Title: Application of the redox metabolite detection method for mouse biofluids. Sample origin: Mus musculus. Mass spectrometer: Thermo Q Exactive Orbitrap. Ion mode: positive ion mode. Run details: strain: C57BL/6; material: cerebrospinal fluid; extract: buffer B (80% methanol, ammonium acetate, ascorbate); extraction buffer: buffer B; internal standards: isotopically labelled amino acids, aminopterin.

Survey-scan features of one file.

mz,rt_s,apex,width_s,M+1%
404.823,1223,1.8e4,11,-
372.829,1224,7.3e4,26,-
406.804,1224,3.2e4,32,-
494.767,1224,3.0e4,24,-
251.047,1224,2.2e4,9,-
126.066,1224,2.0e4,36,-
332.331,1224,1.9e4,11,-
388.803,1226,6.6e4,27,-
308.856,1226,2.2e4,23,-
224.185,1226,1.7e4,20,-
200.128,1226,1.7e4,21,-
446.796,1227,2.0e4,36,-
131.118,1227,2.0e4,35,-
512.768,1227,2.0e4,14,-
126.091,1227,1.8e4,23,-
121.101,1227,1.7e4,27,-
160.153,1227,1.5e4,20,-
573.220,1229,3.9e4,20,-
444.769,1229,2.4e4,24,-
473.131,1229,2.0e4,18,-
155.070,1229,1.5e4,20,-
103.131,1230,1.8e4,20,-
322.294,1230,1.5e4,14,-
322.832,1232,9.0e4,24,-
422.778,1232,2.4e4,29,-
198.923,1232,2.2e4,33,-
137.096,1232,1.9e4,20,-
187.144,1232,1.7e4,14,-
147.102,1232,1.6e4,12,-
284.837,1234,3.8e4,24,-
243.980,1234,3.7e4,32,-
258.884,1234,2.4e4,30,-
113.071,1234,2.3e4,18,-
116.071,1234,2.2e4,27,-
212.912,1234,1.9e4,29,-
124.041,1234,1.9e4,23,-
382.843,1234,1.8e4,23,-
200.201,1234,1.6e4,35,-
94.930,1235,1.0e5,27,-
354.826,1235,2.0e4,24,-
